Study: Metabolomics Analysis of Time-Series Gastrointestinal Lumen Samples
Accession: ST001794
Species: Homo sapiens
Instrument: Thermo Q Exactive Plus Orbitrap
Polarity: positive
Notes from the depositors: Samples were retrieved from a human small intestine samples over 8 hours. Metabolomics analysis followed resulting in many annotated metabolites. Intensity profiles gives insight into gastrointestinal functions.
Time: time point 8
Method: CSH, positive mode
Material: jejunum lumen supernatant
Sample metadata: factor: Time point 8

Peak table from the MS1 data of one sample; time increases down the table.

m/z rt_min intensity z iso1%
768.5894 6.08 6.6e5 - -
214.0353 6.08 6.6e5 - -
1399.9959 6.08 5.4e5 - -
214.0318 6.08 7.0e5 - -
224.2018 6.09 3.3e5 - -
574.5197 6.10 1.2e6 - -
1256.0065 6.10 4.7e5 1 102
159.8718 6.10 1.7e5 - -
718.6365 6.10 1.2e6 1 48
704.6218 6.10 8.2e5 1 65
661.5542 6.10 3.7e5 - -
170.0970 6.11 3.8e5 - -
690.6054 6.12 2.5e5 - -
701.4123 6.13 6.6e5 1 39
195.1582 6.13 3.2e5 - -
214.1444 6.16 4.3e5 - -
142.0043 6.16 4.1e5 - -
187.0623 6.16 3.3e5 - -
520.4745 6.16 3.4e5 1 28
198.1774 6.16 2.8e5 - -
214.9577 6.16 1.7e5 - -
158.9647 6.17 2.6e5 - -
213.2286 6.17 1.7e5 - -
759.6409 6.18 3.7e5 1 56
665.5143 6.18 2.2e5 1 42
294.9401 6.19 2.4e5 - -
690.6062 6.19 2.0e5 1 45
684.5589 6.20 1.1e6 1 46
705.6247 6.20 4.4e5 1 56
705.4887 6.20 4.1e5 1 59
675.5699 6.20 2.6e5 1 22
214.0357 6.20 5.8e5 - -
214.0747 6.20 4.8e5 - -
712.5907 6.20 3.8e5 1 52
762.6041 6.20 3.6e5 1 46
613.4830 6.20 3.5e5 1 42
142.9968 6.20 3.3e5 - -
692.6207 6.20 1.7e5 1 58
214.1021 6.21 1.1e6 - -
650.5753 6.21 8.7e5 1 38
643.4726 6.21 7.0e5 1 39
188.0548 6.21 3.2e5 - -
200.0746 6.21 3.0e5 - -
563.5056 6.21 2.8e5 1 46
597.5306 6.21 2.0e5 - -
144.1752 6.21 1.6e5 - -
608.5638 6.22 3.3e5 - -
585.4872 6.22 2.1e5 - -
617.4568 6.23 1.9e5 - -
196.1806 6.23 1.8e5 - -
214.0292 6.24 3.0e5 - -
596.5275 6.24 4.1e5 - -
281.2490 6.24 2.0e5 - -
601.4827 6.25 1.1e6 1 42
320.2574 6.25 2.7e5 1 32
785.6560 6.25 2.1e5 1 25
214.0679 6.25 1.9e5 - -
488.8745 6.26 1.8e5 - -
838.6415 6.26 1.7e5 1 56
278.8945 6.26 1.7e5 - -
336.2522 6.26 1.6e5 - -
789.6229 6.27 8.3e5 1 27
429.2417 6.27 5.3e5 1 37
568.5687 6.27 4.4e5 1 43
214.0713 6.27 3.1e5 - -
472.9039 6.27 2.6e5 - -
220.9352 6.27 2.2e5 - -
803.5466 6.27 2.2e5 1 42
239.2256 6.27 1.9e5 - -
424.8984 6.27 1.8e5 - -
226.9523 6.28 1.4e6 1 6
356.9108 6.28 2.3e5 - -
288.9232 6.29 4.9e5 - -
216.9236 6.29 4.0e5 - -
225.2101 6.29 2.9e5 - -
352.8990 6.29 2.6e5 - -
362.9276 6.30 5.2e5 - -
301.1955 6.30 2.2e5 - -
540.8917 6.30 2.1e5 - -
430.9153 6.31 5.2e5 - -
283.2756 6.31 2.5e5 - -
218.9206 6.31 1.7e5 - -
282.2804 6.32 2.8e5 - -
420.8866 6.32 2.8e5 - -
187.0583 6.32 2.4e5 - -
172.2066 6.32 2.3e5 - -
318.2418 6.32 2.1e5 - -
550.6308 6.33 7.5e5 1 54
605.4565 6.33 6.5e5 1 41
979.7616 6.33 2.0e5 1 66
214.0810 6.34 1.3e6 - -
216.0954 6.34 8.0e5 - -
198.1775 6.34 3.0e5 - -
1155.9769 6.35 4.1e5 1 77
449.3392 6.35 2.0e5 - -
435.3234 6.36 4.6e5 - -
668.6210 6.36 4.5e5 1 37
549.4899 6.36 3.9e5 1 41
622.5431 6.36 2.8e5 - -
226.2177 6.36 2.4e5 - -
657.4708 6.36 1.8e5 - -
742.5387 6.37 1.1e6 1 40
764.5209 6.37 7.2e5 1 45
684.2057 6.37 6.5e5 1 63
613.5622 6.37 5.4e5 1 22
681.4878 6.37 5.0e5 1 43
1181.9922 6.37 4.6e5 1 67
654.6057 6.37 3.4e5 1 51
832.5087 6.37 3.0e5 - -
214.1095 6.37 2.7e5 - -
214.0679 6.37 1.8e5 - -
450.3595 6.37 1.7e5 - -
297.2914 6.37 1.7e5 - -
214.9575 6.37 1.7e5 - -
828.6953 6.37 1.6e5 - -
259.1484 6.38 4.5e5 - -
274.2752 6.38 4.2e5 - -
564.5013 6.38 3.8e5 - -
196.1809 6.38 1.8e5 - -
228.1057 6.38 2.9e5 - -
135.1021 6.39 6.5e5 - -
744.6528 6.39 4.0e5 1 56
730.6371 6.39 3.3e5 1 58
279.1601 6.39 2.5e5 - -
225.1969 6.39 1.9e5 - -
214.0332 6.40 7.3e5 - -
182.1910 6.40 6.6e5 - -
643.5323 6.40 2.6e5 1 30
241.1744 6.41 2.8e5 - -
465.3784 6.41 2.6e5 - -
648.5589 6.41 2.3e5 1 62
548.5418 6.41 1.9e5 - -
615.4396 6.41 2.7e5 - -
1258.0221 6.41 1.7e5 - -
683.4859 6.42 1.5e6 - -
613.5522 6.42 1.3e6 1 14
159.0117 6.42 1.1e6 - -
696.6436 6.42 7.4e5 1 24
281.2488 6.42 4.8e5 1 14
152.8836 6.42 4.0e5 - -
633.4764 6.42 2.9e5 - -
686.5749 6.42 2.7e5 1 69
152.8875 6.42 2.6e5 - -
151.0971 6.42 2.4e5 - -
140.0687 6.42 2.4e5 - -
819.4617 6.42 2.1e5 - -
192.1391 6.42 1.9e5 - -
677.4694 6.42 1.7e5 - -
608.5645 6.43 8.6e5 1 48
580.5319 6.43 6.1e5 1 35
618.5081 6.43 6.0e5 - -
566.5534 6.43 4.2e5 1 53
393.2918 6.43 3.9e5 - -
673.4568 6.43 3.8e5 1 41
650.6111 6.43 3.6e5 1 49
343.3332 6.43 3.0e5 - -
611.4878 6.43 2.8e5 - -
350.2554 6.43 2.8e5 - -
610.2697 6.43 2.4e5 - -
153.1390 6.43 2.1e5 - -
691.5296 6.43 2.0e5 - -
144.1752 6.43 1.7e5 - -
665.6289 6.43 1.6e5 - -
494.4128 6.44 2.6e5 - -
664.6261 6.44 2.3e5 - -
125.1078 6.45 4.5e5 - -
585.4871 6.45 3.5e5 1 45
674.6102 6.45 2.9e5 - -
430.9151 6.45 1.9e5 - -
646.5800 6.45 1.7e5 1 41
751.4735 6.46 3.1e5 1 43
563.5053 6.46 2.6e5 - -
595.4716 6.47 1.0e6 1 39
464.3753 6.47 9.2e5 - -
715.5618 6.47 5.7e5 1 50
652.5919 6.47 5.7e5 1 45
447.3483 6.47 5.3e5 1 42
153.8716 6.47 4.0e5 - -
1005.7769 6.47 3.1e5 - -
153.8755 6.47 2.5e5 - -
242.1217 6.47 2.5e5 - -
371.3171 6.47 2.5e5 - -
887.4501 6.47 2.4e5 - -
745.4568 6.47 1.7e5 - -
152.6328 6.47 9.6e5 - -
660.5951 6.47 7.1e5 1 43
684.4900 6.47 6.2e5 1 26
152.6367 6.47 6.2e5 - -
693.5800 6.47 4.8e5 1 44
480.3972 6.47 3.4e5 - -
738.6388 6.47 3.3e5 1 28
341.3177 6.47 2.3e5 - -
154.1226 6.47 1.9e5 - -
624.5587 6.48 5.8e5 1 48
214.0747 6.48 5.4e5 - -
150.0273 6.48 2.4e5 - -
610.2792 6.48 2.1e5 - -
675.6149 6.48 2.1e5 - -
214.1101 6.49 2.5e5 - -
294.2440 6.49 2.2e5 - -
610.4846 6.50 6.0e5 - -
258.0986 6.50 2.5e5 - -
298.2753 6.50 2.1e5 - -
214.1021 6.51 1.2e6 - -
300.1456 6.51 6.4e5 - -
214.1062 6.51 5.0e5 - -
338.3431 6.51 3.2e5 - -
722.6602 6.52 1.5e6 - -
679.6078 6.52 5.5e5 - -
651.5790 6.53 8.0e5 - -
637.8635 6.54 1.4e6 - -
773.6542 6.54 6.6e5 - -
150.3776 6.54 6.0e5 - -
245.2276 6.54 2.9e5 - -
150.6286 6.54 2.6e5 - -
166.3956 6.54 2.4e5 - -
263.2380 6.55 1.4e6 - -
150.3810 6.55 3.7e5 - -
154.8804 6.55 3.2e5 - -
1082.9017 6.55 3.8e5 - -
265.2535 6.56 2.8e5 - -
140.0017 6.56 2.3e5 - -
677.5863 6.57 1.1e6 - -
304.1759 6.57 9.9e5 - -
159.6422 6.57 8.3e5 - -
158.0312 6.57 3.3e5 - -
160.3753 6.57 1.1e6 - -
678.6050 6.57 1.0e6 - -
236.1685 6.57 9.4e5 - -
166.1445 6.57 7.0e5 - -
160.3794 6.57 5.6e5 - -
160.6265 6.57 4.1e5 - -
166.1485 6.57 3.7e5 - -
160.6298 6.57 3.2e5 - -
393.2919 6.59 5.3e5 - -
214.1025 6.60 1.2e6 - -
214.0343 6.60 7.0e5 - -
233.1131 6.60 6.0e5 - -
694.6289 6.60 4.7e5 - -
195.1235 6.60 3.7e5 - -
845.4774 6.60 3.5e5 - -
298.2753 6.60 2.6e5 - -
180.1602 6.60 2.3e5 - -
493.4101 6.61 1.4e6 - -
699.4729 6.61 3.7e5 - -
200.0746 6.61 3.4e5 - -
818.6746 6.61 2.6e5 1 43
350.2555 6.62 1.9e5 - -
341.3177 6.62 1.9e5 - -
214.0810 6.63 1.3e6 - -
224.2017 6.64 2.2e5 - -
1031.7934 6.65 2.0e5 1 72
565.5691 6.66 9.6e5 1 38
652.6746 6.66 4.5e5 1 43
666.6899 6.66 4.4e5 1 36
610.6273 6.66 3.4e5 1 43
225.2102 6.66 2.8e5 - -
587.5509 6.66 2.4e5 1 32
764.5771 6.66 1.6e5 - -
687.5562 6.69 2.2e5 - -
214.0306 6.70 5.4e5 - -
619.4724 6.70 2.8e5 - -
662.5754 6.70 1.4e6 - -
598.5432 6.70 9.7e5 1 44
690.6063 6.70 3.7e5 - -
438.3502 6.70 3.0e5 - -
683.5040 6.70 2.5e5 1 40
449.3394 6.70 2.4e5 - -
708.5142 6.70 1.8e5 - -
196.1806 6.70 1.7e5 - -
597.4880 6.71 2.1e5 1 48
214.1132 6.71 1.8e5 - -
691.6091 6.73 2.0e5 - -
615.4986 6.73 7.9e5 1 50
590.5247 6.73 6.7e5 1 30
214.0350 6.73 6.2e5 - -
293.2488 6.73 4.7e5 1 20
1019.7934 6.73 3.6e5 - -
188.0548 6.73 3.3e5 - -
620.5642 6.73 3.2e5 1 60
611.5464 6.73 2.9e5 - -
647.4916 6.73 2.5e5 - -
710.6592 6.73 2.1e5 - -
662.6096 6.73 2.0e5 1 53
750.5614 6.73 1.7e5 1 77
142.0043 6.74 4.0e5 - -
170.0970 6.74 3.1e5 - -
304.1786 6.74 1.9e5 - -
450.3598 6.74 1.8e5 - -
1236.0392 6.76 1.4e6 1 77
694.6373 6.76 1.3e6 1 54
697.5017 6.76 7.7e5 1 45
339.2906 6.76 7.1e5 1 30
325.2750 6.76 6.7e5 1 18
610.5433 6.76 6.6e5 - -
680.6213 6.76 5.4e5 1 41
214.0303 6.76 4.6e5 1 20
651.5699 6.76 4.3e5 - -
607.5321 6.76 3.8e5 - -
724.4917 6.76 3.2e5 1 51
465.3789 6.76 3.1e5 - -
343.3333 6.76 2.6e5 1 15
679.4335 6.76 2.5e5 - -
1020.7970 6.76 2.5e5 1 23
157.3757 6.76 2.1e5 - -
687.4735 6.76 1.9e5 - -
151.0971 6.76 1.9e5 - -
156.1369 6.76 1.6e5 - -
259.1485 6.76 4.7e5 - -
282.2804 6.76 3.1e5 - -
192.1392 6.76 2.1e5 - -
214.0783 6.77 1.3e6 - -
131.1629 6.77 8.1e5 - -
214.0679 6.79 2.2e5 - -
214.1506 6.80 6.4e5 - -
194.1182 6.80 2.9e5 - -
196.1807 6.81 1.8e5 - -
217.1056 6.81 1.7e5 - -
187.0624 6.82 2.9e5 - -
336.2522 6.82 1.9e5 - -
144.1752 6.82 1.8e5 - -
135.1021 6.82 6.3e5 - -
813.6886 6.82 5.5e5 1 57
429.2419 6.82 5.1e5 1 25
789.6189 6.82 4.8e5 1 48
187.0582 6.82 2.6e5 - -
787.6722 6.83 8.4e5 - -
320.2574 6.83 3.1e5 - -
488.8746 6.83 2.0e5 - -
803.5468 6.83 1.6e5 1 60
301.1957 6.85 2.1e5 - -
218.9207 6.85 1.7e5 - -
131.1629 6.86 7.5e5 - -
214.1062 6.86 4.4e5 - -
214.0714 6.86 3.3e5 - -
214.1131 6.86 2.2e5 - -
214.0630 6.86 2.1e5 - -
225.1970 6.87 1.7e5 - -
430.9154 6.87 5.8e5 - -
650.5747 6.88 7.2e5 1 38
655.5303 6.88 6.6e5 1 52
575.5171 6.88 6.5e5 - -
125.1078 6.88 5.0e5 - -
788.6750 6.88 4.8e5 1 21
219.1761 6.88 2.0e5 - -
531.4793 6.89 1.1e6 1 44
604.5690 6.89 8.6e5 1 46
137.1238 6.89 5.6e5 - -
288.9232 6.89 4.7e5 - -
216.9235 6.89 4.7e5 - -
562.5216 6.89 4.4e5 1 40
142.0044 6.89 4.0e5 - -
149.0603 6.89 3.3e5 - -
589.5325 6.89 2.5e5 - -
590.5541 6.89 2.2e5 1 48
137.3747 6.89 2.1e5 - -
492.4420 6.89 1.8e5 - -
944.7435 6.89 1.8e5 - -
800.6650 6.90 4.2e5 - -
137.1272 6.90 3.8e5 - -
420.8866 6.90 3.1e5 - -
352.8991 6.90 2.6e5 - -
608.8792 6.90 2.3e5 - -
220.9353 6.90 2.2e5 - -
163.1127 6.90 1.7e5 - -
362.9277 6.90 5.9e5 - -
196.1600 6.91 1.7e5 - -
356.9109 6.92 2.5e5 - -
214.1019 6.93 1.1e6 - -
139.1235 6.93 6.9e5 - -
214.1096 6.93 3.1e5 - -
158.9647 6.93 3.0e5 - -
943.7404 6.93 2.6e5 - -
294.9401 6.93 2.4e5 - -
172.2067 6.93 2.3e5 - -
822.6466 6.93 7.5e5 1 45
435.3234 6.93 5.4e5 - -
338.3431 6.93 3.8e5 - -
1121.9706 6.93 3.3e5 1 74
866.6731 6.93 3.1e5 1 50
472.9039 6.93 2.9e5 - -
801.6677 6.93 2.6e5 - -
540.8915 6.93 2.6e5 - -
494.4133 6.93 2.4e5 - -
318.2418 6.93 2.4e5 - -
449.3394 6.93 2.0e5 1 29
607.4727 6.94 3.4e5 1 48
659.4860 6.94 2.0e5 - -
198.1776 6.95 3.0e5 - -
214.0680 6.95 1.7e5 - -
297.2914 6.95 1.7e5 - -
138.1282 6.96 1.9e5 - -
436.3287 6.96 1.9e5 - -
464.3753 6.97 1.0e6 - -
214.0354 6.97 7.0e5 - -
1186.0243 6.97 6.1e5 1 96
656.6213 6.97 3.1e5 1 33
283.2757 6.97 2.9e5 - -
242.1218 6.97 2.5e5 - -
341.3180 6.97 2.4e5 - -
